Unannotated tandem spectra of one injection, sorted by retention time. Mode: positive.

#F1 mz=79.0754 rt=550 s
Mz = [61.0108, 62.0186, 63.9979];
h = [36, 8, 100];

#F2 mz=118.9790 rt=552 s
Mz = [72.9372, 90.9478, 91.0543, 104.9634];
h = [4, 8, 100, 12];

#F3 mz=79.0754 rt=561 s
Mz = [61.0108, 62.0186, 63.9979];
h = [37, 8, 100];

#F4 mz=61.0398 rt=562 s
Mz = [57.9227, 61.0398, 61.0415];
h = [1, 100, 15];

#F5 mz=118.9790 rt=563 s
Mz = [72.9371, 90.9478, 91.0543, 104.9634];
h = [4, 8, 100, 12];

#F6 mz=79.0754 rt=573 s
Mz = [61.0108, 62.0186, 63.9979];
h = [36, 8, 100];

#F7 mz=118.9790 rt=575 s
Mz = [90.9478, 91.0543, 104.9635];
h = [8, 100, 9];

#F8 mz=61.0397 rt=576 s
Mz = [61.0108, 61.0286, 61.0399, 61.0416, 61.0479, 61.0650, 61.0779, 61.0843];
h = [4, 31, 100, 14, 85, 47, 7, 24];

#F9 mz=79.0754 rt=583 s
Mz = [61.0108, 62.0186, 63.9979];
h = [36, 8, 100];

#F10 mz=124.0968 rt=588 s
Mz = [56.0497, 67.0544, 79.0542, 80.0495, 81.0698, 82.0732, 96.0445, 96.0808, 104.0704, 106.0748];
h = [63, 31, 29, 31, 47, 32, 52, 77, 64, 100];

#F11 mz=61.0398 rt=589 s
Mz = [61.0286, 61.0399, 61.0416, 61.0479, 61.0650, 61.0780, 61.0843];
h = [28, 100, 16, 90, 47, 7, 28];

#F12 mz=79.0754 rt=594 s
Mz = [61.0108, 62.0187, 63.9979];
h = [35, 9, 100];

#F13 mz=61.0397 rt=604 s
Mz = [58.0175, 61.0399, 61.0416];
h = [1, 100, 14];

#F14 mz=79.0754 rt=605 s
Mz = [61.0108, 62.0186, 63.9979];
h = [36, 8, 100];

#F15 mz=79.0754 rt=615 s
Mz = [61.0108, 62.0186, 63.9979];
h = [36, 8, 100];

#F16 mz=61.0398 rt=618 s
Mz = [58.0424, 61.0398];
h = [1, 100];

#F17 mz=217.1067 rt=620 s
Mz = [83.0491, 85.0648, 89.0597, 101.0598, 111.0441, 129.0546, 155.0703, 173.0809, 199.0965, 217.1063];
h = [6, 5, 11, 7, 36, 15, 100, 71, 10, 96];

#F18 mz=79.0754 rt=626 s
Mz = [61.0108, 62.0186, 63.9979];
h = [36, 8, 100];

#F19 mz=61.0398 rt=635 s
Mz = [61.0108, 61.0286, 61.0398, 61.0415, 61.0479, 61.0649, 61.0780, 61.0843];
h = [3, 18, 100, 13, 82, 71, 10, 26];

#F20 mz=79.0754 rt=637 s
Mz = [61.0108, 62.0186, 63.9979];
h = [35, 8, 100];

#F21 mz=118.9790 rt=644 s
Mz = [90.9478, 91.0543, 104.9634];
h = [6, 100, 6];

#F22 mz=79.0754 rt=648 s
Mz = [61.0108, 62.0187, 63.9979];
h = [35, 8, 100];

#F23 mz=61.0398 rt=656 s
Mz = [61.0108, 61.0286, 61.0399, 61.0415, 61.0479, 61.0650, 61.0843];
h = [3, 19, 100, 14, 82, 89, 29];

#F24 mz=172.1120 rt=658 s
Mz = [129.9858, 144.0013, 154.0328, 156.0014, 158.0170, 172.1121];
h = [2, 1, 2, 1, 25, 100];

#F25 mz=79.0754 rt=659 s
Mz = [61.0108, 62.0187, 63.9979];
h = [37, 8, 100];

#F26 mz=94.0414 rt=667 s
Mz = [53.0388, 65.0387, 66.0465, 92.0577, 94.0414];
h = [2, 1, 17, 2, 100];

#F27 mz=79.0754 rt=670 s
Mz = [61.0108, 62.0186, 63.9979];
h = [35, 9, 100];

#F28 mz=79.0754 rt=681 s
Mz = [61.0108, 62.0186, 63.9979];
h = [37, 8, 100];

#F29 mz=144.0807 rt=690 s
Mz = [84.0445, 88.0758, 102.1277, 114.0550, 144.0808];
h = [1, 1, 1, 2, 100];

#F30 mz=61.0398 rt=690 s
Mz = [61.0109, 61.0286, 61.0399, 61.0415, 61.0479, 61.0650, 61.0843];
h = [2, 14, 92, 12, 68, 100, 36];

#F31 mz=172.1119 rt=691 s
Mz = [115.9701, 129.9856, 142.0866, 144.0013, 156.0015, 158.0169, 172.1120];
h = [2, 2, 2, 2, 2, 36, 100];

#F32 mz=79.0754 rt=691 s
Mz = [61.0108, 62.0186, 63.9979];
h = [35, 9, 100];

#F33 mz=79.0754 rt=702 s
Mz = [61.0108, 62.0186, 63.9979];
h = [36, 8, 100];

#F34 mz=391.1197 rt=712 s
Mz = [112.0506, 149.0234, 196.0639];
h = [10, 13, 100];

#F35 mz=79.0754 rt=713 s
Mz = [61.0108, 62.0186, 63.9979];
h = [36, 8, 100];

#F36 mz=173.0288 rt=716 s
Mz = [111.0442, 116.9663, 130.9819, 144.9976, 155.0704, 159.0133, 173.0290];
h = [8, 4, 6, 7, 8, 100, 13];

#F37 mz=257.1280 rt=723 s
Mz = [185.0712, 195.0917, 229.0858, 240.1256];
h = [4, 6, 5, 100];

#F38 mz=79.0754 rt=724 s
Mz = [61.0108, 62.0186, 63.9979];
h = [34, 8, 100];

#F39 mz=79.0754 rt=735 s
Mz = [61.0108, 62.0186, 63.9979];
h = [33, 8, 100];

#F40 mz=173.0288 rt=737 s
Mz = [111.0441, 129.0547, 130.9818, 144.9975, 155.0703, 156.9975, 159.0132, 173.0289];
h = [10, 4, 6, 7, 11, 4, 100, 13];

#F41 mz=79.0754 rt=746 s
Mz = [61.0108, 62.0186, 63.9978];
h = [35, 8, 100];

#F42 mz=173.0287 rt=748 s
Mz = [101.0598, 111.0441, 129.0547, 130.9819, 144.9976, 155.0704, 156.9976, 159.0132, 173.0290];
h = [4, 10, 4, 5, 7, 12, 4, 100, 12];

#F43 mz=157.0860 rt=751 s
Mz = [58.0653, 69.0699, 93.0700, 97.0649, 97.1014, 99.0441, 111.0805, 139.0754, 139.1119, 157.0842];
h = [10, 14, 12, 100, 9, 8, 24, 78, 13, 63];

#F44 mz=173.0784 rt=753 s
Mz = [101.0598, 111.0441, 129.0547, 130.9819, 144.9975, 155.0703, 156.9977, 159.0132, 173.0792];
h = [5, 12, 6, 6, 7, 14, 4, 100, 69];

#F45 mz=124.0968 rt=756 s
Mz = [56.0497, 79.0543, 82.0288, 82.0733, 96.0446, 96.0808, 104.0708, 106.0653, 106.0749, 107.0856];
h = [100, 75, 77, 59, 48, 97, 51, 40, 86, 62];

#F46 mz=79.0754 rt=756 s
Mz = [61.0108, 62.0186, 63.9979];
h = [35, 8, 100];

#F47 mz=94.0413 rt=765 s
Mz = [53.0388, 65.0387, 66.0465, 92.0576, 94.0414];
h = [2, 2, 14, 2, 100];

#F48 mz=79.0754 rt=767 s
Mz = [61.0108, 62.0186, 63.9979];
h = [36, 8, 100];

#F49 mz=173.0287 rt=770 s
Mz = [101.0597, 111.0441, 129.0546, 130.9819, 144.9975, 155.0703, 156.9975, 159.0132, 173.0289];
h = [5, 12, 6, 7, 7, 15, 5, 100, 13];

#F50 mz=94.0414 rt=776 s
Mz = [65.0386, 66.0465, 94.0414];
h = [2, 14, 100];

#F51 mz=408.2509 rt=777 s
Mz = [89.0598, 133.0859, 174.0526, 193.0698, 212.1029, 235.0800, 391.0983];
h = [17, 8, 85, 67, 7, 100, 10];

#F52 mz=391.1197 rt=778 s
Mz = [89.0597, 133.0859, 149.0234, 196.0639];
h = [14, 4, 11, 100];

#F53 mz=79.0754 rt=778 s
Mz = [61.0108, 62.0187, 63.9979];
h = [36, 9, 100];

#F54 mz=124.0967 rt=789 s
Mz = [56.0498, 82.0735, 96.0447, 96.0808, 104.0708, 106.0747];
h = [83, 41, 46, 76, 70, 100];

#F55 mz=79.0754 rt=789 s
Mz = [61.0108, 62.0186, 63.9979];
h = [34, 8, 100];

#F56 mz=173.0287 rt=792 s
Mz = [101.0599, 111.0441, 129.0547, 130.9819, 144.9975, 155.0704, 159.0132, 173.0291];
h = [6, 15, 7, 6, 6, 17, 100, 16];

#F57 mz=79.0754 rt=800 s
Mz = [61.0108, 62.0186, 63.9979];
h = [35, 8, 100];

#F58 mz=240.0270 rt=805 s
Mz = [103.0754, 240.0278];
h = [1, 100];

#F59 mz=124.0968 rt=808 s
Mz = [56.0497, 79.0543, 81.0700, 82.0734, 96.0809, 104.0708, 106.0749, 119.8556];
h = [58, 44, 38, 47, 100, 32, 55, 25];

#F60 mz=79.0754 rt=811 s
Mz = [61.0108, 62.0186, 63.9979];
h = [36, 9, 100];

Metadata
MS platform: Q Exactive HF
Method: LC-HRMS Q Exactive HF, positive mode
Extract: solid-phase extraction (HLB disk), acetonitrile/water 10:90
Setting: river, Luxembourg monitoring
Material: river surface water
Project: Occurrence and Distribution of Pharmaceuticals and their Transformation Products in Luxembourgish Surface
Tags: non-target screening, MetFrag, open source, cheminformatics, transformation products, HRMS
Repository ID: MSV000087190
